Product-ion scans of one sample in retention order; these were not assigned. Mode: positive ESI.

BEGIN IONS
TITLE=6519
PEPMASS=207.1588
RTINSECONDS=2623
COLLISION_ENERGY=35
88.9850 23
100.9641 3
107.0005 3
133.0460 58
145.0672 27
147.1828 2
151.0911 100
189.0817 11
END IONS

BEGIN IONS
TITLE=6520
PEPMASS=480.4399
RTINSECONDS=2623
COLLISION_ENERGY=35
243.1492 25
252.2188 13
361.9323 31
405.8406 8
416.9809 11
420.4804 20
421.3558 13
422.0923 27
439.7039 12
443.9777 21
445.2198 14
458.0484 62
462.2733 100
463.1723 56
END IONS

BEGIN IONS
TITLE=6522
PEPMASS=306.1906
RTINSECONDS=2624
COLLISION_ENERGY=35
93.0796 3
96.9634 11
115.1209 4
124.9443 10
131.9607 3
140.9832 5
143.0122 3
164.9731 5
168.9608 13
182.2230 3
189.1140 4
207.1608 4
215.0792 3
216.2648 8
217.9004 7
231.8949 9
242.7725 100
247.1863 3
253.0797 14
260.0396 26
261.1769 24
265.0804 36
265.7987 3
270.1891 5
271.1276 14
275.8986 6
288.1096 70
289.0547 91
END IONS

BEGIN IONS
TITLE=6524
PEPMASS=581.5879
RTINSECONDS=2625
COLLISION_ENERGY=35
179.1773 25
286.9223 27
355.2443 82
381.3188 64
431.0281 46
465.3975 38
506.0389 66
528.1433 28
534.8597 23
562.9396 100
564.4296 67
END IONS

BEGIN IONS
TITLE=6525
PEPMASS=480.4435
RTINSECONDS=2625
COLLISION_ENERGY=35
134.9852 5
319.0122 10
327.3793 13
355.2422 9
373.3546 7
382.1692 32
392.9600 13
398.7503 17
406.7395 13
408.9509 6
434.7245 45
435.5049 14
437.3749 32
445.0278 57
447.3646 25
455.7173 8
457.4051 54
458.2811 11
462.0960 100
462.7011 18
463.4135 28
END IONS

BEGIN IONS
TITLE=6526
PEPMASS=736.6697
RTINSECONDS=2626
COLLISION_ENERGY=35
216.9839 4
287.0161 2
331.3279 4
542.9732 2
613.2238 3
631.0547 3
675.6102 3
719.2396 100
END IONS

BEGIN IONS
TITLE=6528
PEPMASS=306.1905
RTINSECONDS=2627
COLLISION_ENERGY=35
95.1271 4
114.9425 21
125.1333 8
142.8499 4
145.1608 4
149.0023 3
165.0629 15
169.0747 11
183.0384 4
184.9831 5
201.9533 3
205.0204 13
215.0708 10
222.1795 4
232.1559 14
243.2589 25
246.7769 4
258.9692 6
260.1079 19
261.0936 26
263.0819 5
264.0251 10
265.2196 13
270.9503 26
274.1451 4
278.7845 4
287.3260 19
289.0345 100
END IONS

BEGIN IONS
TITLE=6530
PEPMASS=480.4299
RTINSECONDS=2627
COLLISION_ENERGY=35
183.2147 17
350.1953 16
351.7362 52
353.8623 16
373.0044 14
391.8315 23
399.4455 16
403.0820 14
415.6522 46
417.0555 70
418.8332 14
427.2415 27
433.4369 55
434.1620 65
436.7030 20
438.9101 100
444.8681 59
446.8512 16
462.2867 83
463.4348 64
471.7092 47
END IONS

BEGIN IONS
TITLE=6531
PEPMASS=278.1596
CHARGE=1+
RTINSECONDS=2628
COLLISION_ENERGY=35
94.8770 5
114.9586 7
123.0798 15
140.0041 5
162.1200 9
191.0872 5
194.9229 6
201.2060 38
202.8870 5
204.0128 24
215.2213 7
219.0650 4
221.7821 29
223.0907 4
225.0892 5
231.0594 12
232.1640 7
234.0054 12
235.1788 57
236.0596 83
236.9383 59
242.7772 49
245.8795 7
254.7322 8
259.9678 78
260.9703 100
267.9205 10
END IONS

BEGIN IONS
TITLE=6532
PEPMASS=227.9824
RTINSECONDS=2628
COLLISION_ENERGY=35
135.0576 3
169.1028 4
169.9445 2
186.9124 100
191.0656 3
209.1341 8
210.0753 6
END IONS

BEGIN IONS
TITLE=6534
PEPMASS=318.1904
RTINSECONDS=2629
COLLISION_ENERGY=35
114.9996 6
140.9551 10
158.9366 7
172.0555 38
174.8974 13
179.0360 10
182.0081 15
195.0228 14
197.1274 9
214.9861 11
235.2143 6
236.8591 41
240.9714 21
242.9373 12
255.0570 100
259.2879 16
261.1083 8
269.2136 12
271.8233 13
272.9735 85
276.7377 96
282.7475 23
287.0007 32
294.0700 21
294.8728 10
299.7238 77
301.3235 24
310.1140 10
END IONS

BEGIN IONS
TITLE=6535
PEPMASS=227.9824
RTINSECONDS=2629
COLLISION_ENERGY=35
169.0670 4
170.1420 3
186.9147 100
208.9504 5
209.9519 10
211.0231 4
END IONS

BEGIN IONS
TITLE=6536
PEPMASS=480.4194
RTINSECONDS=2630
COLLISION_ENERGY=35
213.8569 15
267.1688 18
276.1839 17
283.0465 36
301.1741 18
330.7965 23
334.2059 19
362.0918 15
380.9695 21
398.2019 15
416.8123 22
421.6881 42
423.2029 8
424.4808 64
434.1480 42
435.9883 14
438.7784 35
444.9146 100
450.7916 11
463.0048 35
465.2024 16
470.6778 9
END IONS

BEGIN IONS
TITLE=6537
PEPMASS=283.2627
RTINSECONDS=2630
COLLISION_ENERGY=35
81.0246 4
90.9450 3
92.9639 6
95.0062 10
107.0300 4
108.9645 17
110.9638 4
121.0376 15
122.9598 12
135.0913 27
137.0993 9
149.0103 8
151.0948 4
163.0561 11
165.0856 5
177.0520 4
191.1157 8
209.1816 7
223.0800 6
226.9561 7
236.9917 8
238.1912 3
241.0924 4
241.9872 5
247.2111 59
265.1645 100
266.0756 5
267.1750 8
END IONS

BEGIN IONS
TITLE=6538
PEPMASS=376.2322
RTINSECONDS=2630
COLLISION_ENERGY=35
111.0009 10
112.8690 5
169.0173 100
177.0282 2
185.2364 5
213.0450 4
241.2776 3
245.1304 8
249.1956 10
255.2160 9
263.2194 3
292.8345 3
294.8941 5
311.9547 7
313.1118 93
313.8602 3
331.2223 53
341.3334 12
344.9602 3
353.2274 8
355.9105 8
358.2863 57
359.1972 38
END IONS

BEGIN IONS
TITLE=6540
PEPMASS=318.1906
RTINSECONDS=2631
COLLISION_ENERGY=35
141.0154 10
154.8861 11
159.0828 8
172.0387 11
178.8704 6
186.1911 6
199.2314 7
219.2459 9
230.8903 7
237.0040 23
248.2357 9
255.1426 59
255.9229 8
258.9761 9
262.3196 21
271.0269 6
272.0203 21
273.0068 29
274.9919 9
277.0258 31
283.1550 17
287.1856 9
294.8171 6
297.1186 12
300.1823 100
300.9904 73
303.0811 7
308.9551 6
END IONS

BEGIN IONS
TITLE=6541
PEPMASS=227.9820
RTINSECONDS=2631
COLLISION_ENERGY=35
169.0596 3
170.1739 3
181.8165 3
186.8841 100
191.1691 3
209.0993 3
210.0338 11
210.8783 4
END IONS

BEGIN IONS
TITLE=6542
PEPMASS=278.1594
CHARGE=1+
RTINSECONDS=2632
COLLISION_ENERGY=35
115.1436 10
121.0181 9
139.1310 3
142.9996 10
146.0502 9
146.9557 3
148.0312 6
164.9917 8
166.0224 3
172.8829 3
175.9135 3
201.0608 18
203.1219 5
214.9622 16
218.1943 7
222.0934 6
224.9604 5
230.1457 3
232.0807 27
232.9236 2
235.0420 21
236.1994 100
237.0527 29
242.2244 41
242.8813 53
260.0528 74
261.0118 41
269.2632 6
END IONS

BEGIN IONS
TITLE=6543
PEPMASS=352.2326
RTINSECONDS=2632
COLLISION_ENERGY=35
100.8830 3
111.0031 3
114.9721 6
122.9522 10
130.9091 8
138.8248 8
164.1016 6
180.9522 5
195.1599 5
202.2457 4
205.1647 2
215.1779 3
248.0645 3
260.7199 3
264.1825 3
269.2667 3
277.7444 3
279.8881 4
288.3418 8
289.1005 35
292.9531 4
305.8793 6
307.3481 2
311.1416 7
316.8969 6
328.8826 10
334.2764 100
335.0768 17
END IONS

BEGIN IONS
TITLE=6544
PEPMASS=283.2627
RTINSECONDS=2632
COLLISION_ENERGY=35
81.0258 5
95.0280 25
97.0369 5
109.0784 20
111.0791 5
121.0995 6
123.0389 10
133.0305 4
135.0132 21
136.9574 5
149.0718 15
151.1379 5
163.1328 11
165.0856 5
177.0440 13
183.0777 5
191.2223 5
209.1489 5
213.2645 5
223.0478 4
226.9420 5
237.1606 7
241.1469 5
241.8987 7
247.2741 52
255.1359 4
265.2012 100
267.0172 4
END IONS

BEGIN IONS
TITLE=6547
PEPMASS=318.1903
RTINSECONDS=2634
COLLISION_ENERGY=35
126.0101 7
144.0713 6
158.9857 5
168.9521 10
176.8593 5
182.9264 8
196.9642 12
205.1608 5
207.0207 5
214.7899 9
221.1171 12
237.1921 16
252.3193 5
259.0612 8
260.9893 9
268.9426 11
272.1641 58
273.0882 66
276.9052 34
280.0433 10
282.1715 15
283.2092 16
285.0445 6
285.9156 9
287.1165 13
290.0928 9
300.1482 100
301.0074 44
END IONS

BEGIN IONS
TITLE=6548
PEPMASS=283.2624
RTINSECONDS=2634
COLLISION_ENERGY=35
93.0122 5
95.0075 16
96.9911 5
109.0230 18
110.9597 3
121.0022 9
122.8403 4
135.0851 14
137.0511 6
149.1418 11
155.0957 6
163.1152 12
165.0811 4
177.1676 9
191.0868 5
199.1671 3
209.1137 8
213.0452 6
224.8315 4
237.1657 5
241.2323 8
241.9383 5
247.2558 45
254.9406 3
265.1831 100
266.0111 3
267.1622 4
268.1311 4
END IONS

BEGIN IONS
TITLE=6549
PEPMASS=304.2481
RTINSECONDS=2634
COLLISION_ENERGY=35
137.9442 8
155.0500 4
165.1433 6
167.0954 5
182.9152 30
190.0041 6
195.0901 2
207.0271 6
213.0671 2
218.1836 3
223.1556 11
228.1687 3
241.0489 51
241.9814 2
243.2365 4
248.2043 5
253.9267 2
258.8481 47
261.1531 3
262.8159 60
269.0707 11
274.8905 2
280.8224 17
286.1436 77
286.9752 100
END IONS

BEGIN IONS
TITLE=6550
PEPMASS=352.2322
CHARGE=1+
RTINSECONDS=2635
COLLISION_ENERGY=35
100.9684 6
112.9506 5
122.9057 7
124.8712 7
130.9777 4
139.1293 6
141.0005 7
169.0415 4
172.9975 5
177.1035 4
179.2266 5
180.9132 12
216.1233 6
253.0903 4
257.9841 5
288.7969 35
292.2859 11
295.9619 3
306.7042 7
307.3641 14
308.1488 7
308.8570 3
310.8499 22
316.1422 4
317.0253 7
334.1373 100
334.9013 7
343.1326 18
END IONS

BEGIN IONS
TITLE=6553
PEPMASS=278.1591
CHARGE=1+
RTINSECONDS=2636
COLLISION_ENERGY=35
133.1086 3
135.0558 2
148.9726 37
158.9539 2
162.9828 2
166.9315 10
183.2162 2
204.9759 100
206.9637 3
209.0716 2
233.2715 3
237.9626 4
243.1847 6
261.2565 18
END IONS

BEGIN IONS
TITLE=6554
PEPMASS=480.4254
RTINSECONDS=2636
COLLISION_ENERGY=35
138.9140 9
215.9094 6
223.1413 25
227.0356 14
261.0864 8
294.8039 30
318.9390 6
321.3834 11
331.8469 10
373.1425 13
376.9799 6
388.2147 8
399.2674 14
417.2806 7
418.9854 18
423.1554 20
435.3669 11
439.4707 12
457.9066 29
461.8513 100
463.3559 6
471.0236 51
END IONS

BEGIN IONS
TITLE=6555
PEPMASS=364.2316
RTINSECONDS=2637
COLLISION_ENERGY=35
109.0135 20
115.0272 12
123.1575 19
124.9628 10
153.0234 12
155.0219 11
168.9621 28
173.0832 7
183.1377 14
224.8806 15
227.2245 16
233.1431 16
243.1090 7
251.0958 76
262.1450 11
289.9014 7
292.9512 9
297.2785 11
300.1631 12
301.0577 27
304.1286 8
307.0805 17
318.3575 9
323.1181 14
328.1252 10
341.2712 7
346.1196 100
346.9494 31
END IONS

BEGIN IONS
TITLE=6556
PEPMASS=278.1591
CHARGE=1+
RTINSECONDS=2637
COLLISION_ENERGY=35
96.9382 11
115.0350 6
116.0001 8
125.1217 4
137.0381 4
162.0943 3
196.8014 5
200.2067 4
201.1469 9
204.0788 5
207.1202 8
215.1352 19
218.1475 5
222.0235 3
233.1370 4
237.0759 53
242.2279 34
242.9485 50
247.2161 7
248.2490 3
249.8773 21
254.0677 4
256.2853 11
260.1246 100
260.9688 21
END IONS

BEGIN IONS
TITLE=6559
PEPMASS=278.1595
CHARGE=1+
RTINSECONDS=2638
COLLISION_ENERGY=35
94.8891 2
135.0378 5
149.0121 32
167.0929 4
194.8848 3
203.2290 2
204.8594 100
219.8069 4
221.2655 10
223.0042 3
233.1421 10
235.1308 4
237.0168 4
238.1102 2
243.1321 5
261.1563 20
262.2167 3
END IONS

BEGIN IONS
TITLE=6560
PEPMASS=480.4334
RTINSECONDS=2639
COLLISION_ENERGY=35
199.9777 23
269.2183 7
332.8752 23
346.4278 11
376.3647 14
399.2294 53
421.7898 48
423.8929 16
427.0679 25
433.9994 10
435.2885 34
438.4875 65
439.8029 19
442.3232 30
452.4876 48
459.7666 11
461.8907 100
462.7340 24
477.7868 20
END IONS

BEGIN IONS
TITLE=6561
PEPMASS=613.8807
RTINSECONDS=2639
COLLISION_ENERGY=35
542.2370 79
567.8932 25
572.7357 37
582.8813 57
595.2062 83
596.2128 68
603.3132 100
END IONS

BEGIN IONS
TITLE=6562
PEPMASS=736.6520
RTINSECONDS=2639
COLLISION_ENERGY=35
454.0886 14
517.1429 24
614.7603 21
641.2365 25
665.6666 37
695.3992 12
718.3055 100
719.4860 97
END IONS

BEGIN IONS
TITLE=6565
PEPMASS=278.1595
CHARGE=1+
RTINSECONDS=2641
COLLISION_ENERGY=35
107.0019 2
148.9238 34
167.0344 17
193.1132 5
199.2439 3
204.9192 100
219.2610 2
220.1386 4
221.1567 6
222.9136 3
243.2213 4
261.2493 15
END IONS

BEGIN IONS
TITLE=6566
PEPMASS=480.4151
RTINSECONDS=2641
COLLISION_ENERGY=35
193.1931 18
196.1627 45
268.1634 47
306.2212 35
307.0179 28
332.1609 42
365.6636 42
366.8264 16
398.9893 30
401.1518 55
417.1867 55
427.2455 26
436.8704 38
439.0282 16
443.1907 32
444.4434 50
461.0078 30
462.0089 49
462.8433 100
464.5014 26
END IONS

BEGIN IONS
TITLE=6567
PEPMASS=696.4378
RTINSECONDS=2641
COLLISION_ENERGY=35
221.1373 4
309.0852 4
441.1824 4
503.3173 2
679.1797 100
END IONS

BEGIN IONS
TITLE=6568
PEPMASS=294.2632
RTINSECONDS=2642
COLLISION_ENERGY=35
173.0708 2
231.0536 5
249.0032 100
253.0139 3
276.1503 6
277.0992 3
END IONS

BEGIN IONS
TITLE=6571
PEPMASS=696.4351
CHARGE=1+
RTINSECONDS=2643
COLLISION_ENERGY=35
264.9799 4
352.9490 3
397.2322 5
441.2817 3
573.1855 3
591.2335 3
635.1014 6
678.6124 11
679.2961 100
END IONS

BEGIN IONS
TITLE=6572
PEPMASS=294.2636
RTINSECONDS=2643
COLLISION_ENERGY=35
249.0882 100
276.0874 7
277.0800 2
END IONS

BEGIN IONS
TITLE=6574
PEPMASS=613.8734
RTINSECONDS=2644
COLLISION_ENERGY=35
321.3215 64
463.6722 32
568.1838 85
572.8397 29
575.7498 25
595.4343 85
596.4850 44
598.8862 100
END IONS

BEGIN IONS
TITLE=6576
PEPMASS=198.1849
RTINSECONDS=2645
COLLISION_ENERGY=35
67.0023 21
71.0175 13
72.0136 21
78.9346 21
80.9810 44
82.9373 88
85.0069 11
86.0266 17
93.0253 41
94.9653 42
97.0074 100
99.9531 26
106.9447 61
109.0014 8
110.0960 8
111.0680 34
113.9846 26
120.9597 54
122.9868 5
125.0945 18
128.0970 26
135.0722 8
138.0527 7
138.9035 10
142.0943 12
156.8823 12
180.0791 20
181.0763 9
END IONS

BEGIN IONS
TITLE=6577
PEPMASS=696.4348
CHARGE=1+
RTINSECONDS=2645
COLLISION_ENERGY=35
265.1700 3
308.9838 2
327.3597 4
352.4141 2
353.4320 3
485.1826 2
573.0993 3
591.2650 4
635.1126 2
678.6802 17
679.3268 100
END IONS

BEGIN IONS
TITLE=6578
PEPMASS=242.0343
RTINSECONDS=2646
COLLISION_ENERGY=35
81.0162 13
81.9349 9
88.1161 5
91.0309 4
94.9073 10
101.9252 4
113.0115 4
120.9442 4
123.0435 7
124.8947 10
135.1047 8
137.0396 9
147.1242 6
149.1410 19
152.1869 9
153.8076 14
166.9966 6
169.2207 7
183.9913 14
189.0858 8
196.1060 26
200.8501 100
205.0471 54
206.1716 3
214.0154 6
223.1846 45
224.1614 64
225.1788 39
END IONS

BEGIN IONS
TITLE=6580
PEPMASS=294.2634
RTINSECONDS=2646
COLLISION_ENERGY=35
249.0572 100
253.0096 2
276.1068 8
277.1599 3
END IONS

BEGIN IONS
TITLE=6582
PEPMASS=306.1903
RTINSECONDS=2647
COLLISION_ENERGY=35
97.0476 5
115.1051 12
120.9063 8
121.9837 5
126.9168 6
142.9038 26
167.9594 5
169.1765 14
184.1490 4
187.1608 5
190.1582 4
203.9637 5
214.9700 5
224.9646 8
232.2036 8
242.2636 16
243.0818 80
246.0837 7
247.1349 6
260.1840 5
261.0746 22
261.9585 10
263.9291 5
264.8452 14
271.0877 8
279.0406 6
288.0693 100
289.0992 72
END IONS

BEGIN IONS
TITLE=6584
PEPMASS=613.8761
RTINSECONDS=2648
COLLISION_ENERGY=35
253.2659 20
319.0999 20
440.0979 11
466.2360 9
479.0848 16
517.4813 12
550.2962 19
568.4601 16
573.1165 18
575.3376 30
578.1039 12
586.7148 27
593.0699 22
595.1746 54
596.0439 100
599.9782 50
END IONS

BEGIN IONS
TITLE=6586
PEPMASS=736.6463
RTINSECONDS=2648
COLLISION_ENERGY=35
531.9721 27
690.9196 21
718.5201 19
719.2778 100
END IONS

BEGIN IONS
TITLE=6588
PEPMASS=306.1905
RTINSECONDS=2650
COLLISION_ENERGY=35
114.0438 4
115.0593 10
122.9198 5
124.9016 8
138.9771 4
157.1557 8
165.0896 5
169.1533 16
171.8538 7
183.0957 7
186.9023 5
188.0093 10
203.7592 4
218.1505 11
225.1737 4
232.2769 10
241.0188 7
242.2394 13
242.9949 69
260.2037 15
261.0543 12
262.1614 6
262.8311 12
264.8466 67
271.2809 11
274.9227 11
288.2635 100
289.0932 70
END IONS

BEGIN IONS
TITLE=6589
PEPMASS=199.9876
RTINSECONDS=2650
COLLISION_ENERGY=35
83.9561 2
98.0187 2
111.0497 4
158.9957 100
180.9963 2
181.9671 3
END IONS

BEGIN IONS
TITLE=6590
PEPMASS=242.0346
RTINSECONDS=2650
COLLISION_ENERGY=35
81.0089 4
90.8971 3
92.9333 9
95.0593 15
99.0794 4
107.9305 6
109.0271 6
130.1353 3
135.0083 2
157.1245 6
170.9500 2
195.8282 17
197.1896 2
200.9515 100
206.1557 12
209.8224 14
222.9906 21
224.0598 61
225.1615 12
END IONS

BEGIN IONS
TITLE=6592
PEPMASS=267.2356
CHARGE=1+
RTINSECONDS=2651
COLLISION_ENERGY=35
80.9477 7
95.0969 6
109.1211 6
112.9461 3
121.0529 3
122.9881 16
126.8575 3
135.1634 4
140.8239 6
148.9877 4
161.2109 7
169.1139 7
179.2016 8
185.2032 4
192.9626 5
194.8635 3
202.7973 3
209.0218 37
210.8330 8
221.2800 6
226.1043 5
231.2576 12
234.9562 24
239.2164 5
249.2166 100
250.1567 22
250.9600 9
251.9516 5
END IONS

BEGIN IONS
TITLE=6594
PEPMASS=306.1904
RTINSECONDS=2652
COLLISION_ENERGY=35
96.9780 11
115.0010 23
125.0455 7
129.0258 4
143.1287 8
155.0799 6
169.0793 8
186.8834 4
203.9950 4
211.8666 4
212.8182 9
218.1062 11
225.1493 13
229.0035 6
243.0344 83
244.0800 7
258.2758 4
259.1009 4
260.0111 22
260.9130 18
264.0854 9
265.0115 66
271.0079 24
276.1293 5
282.7885 15
288.0807 82
289.0287 100
289.9813 6
END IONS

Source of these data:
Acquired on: LTQ-FT (Thermo Fisher Scientific)
This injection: blank injection
Data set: LC-MS analysis of parsley
